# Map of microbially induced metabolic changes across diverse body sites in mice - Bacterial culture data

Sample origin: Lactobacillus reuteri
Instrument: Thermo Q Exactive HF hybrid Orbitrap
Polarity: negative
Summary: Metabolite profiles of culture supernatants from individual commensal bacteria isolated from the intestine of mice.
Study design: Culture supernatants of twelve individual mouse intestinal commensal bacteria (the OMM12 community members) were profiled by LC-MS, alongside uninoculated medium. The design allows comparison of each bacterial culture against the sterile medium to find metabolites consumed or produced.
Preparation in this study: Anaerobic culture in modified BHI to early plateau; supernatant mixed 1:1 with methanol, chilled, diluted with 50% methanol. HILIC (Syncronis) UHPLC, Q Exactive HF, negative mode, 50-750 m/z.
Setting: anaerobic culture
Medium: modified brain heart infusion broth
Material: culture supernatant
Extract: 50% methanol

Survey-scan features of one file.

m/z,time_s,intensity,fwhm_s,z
564.934,383,1.3e4,16,-
219.983,383,1.3e4,25,-
146.908,383,1.3e4,12,-
748.830,383,1.2e4,11,-
398.885,383,1.2e4,16,-
714.837,383,1.2e4,9,-
557.257,384,6.7e4,6,1
422.937,384,4.0e4,6,-
666.838,384,3.0e4,14,-
698.863,384,2.4e4,11,-
664.869,384,2.0e4,7,-
367.905,384,2.0e4,27,-
437.163,384,1.3e4,4,-
630.876,384,1.2e4,6,-
102.948,384,8.2e4,4,-
688.830,384,7.7e4,9,-
224.998,384,3.4e4,28,-
496.947,384,2.2e4,12,-
646.854,384,1.5e4,4,-
369.176,385,4.0e4,6,1
470.899,385,2.3e4,15,-
553.859,385,1.8e4,19,-
602.052,385,1.6e4,11,-
113.307,385,1.3e4,11,-
84.990,385,9.5e4,4,-
112.977,385,3.6e4,9,-
180.927,385,2.0e4,13,-
551.281,385,1.6e4,6,-
690.828,385,1.3e4,12,-
542.244,386,1.4e4,5,-
112.975,387,3.8e4,11,-
112.995,387,2.7e4,4,-
229.118,387,1.3e4,5,-
688.830,387,7.7e4,11,1
265.936,387,3.8e4,23,-
113.989,387,3.1e4,23,-
578.866,387,2.3e4,2,-
334.925,387,2.3e4,21,-
622.841,387,1.9e4,20,-
112.963,388,6.3e4,6,-
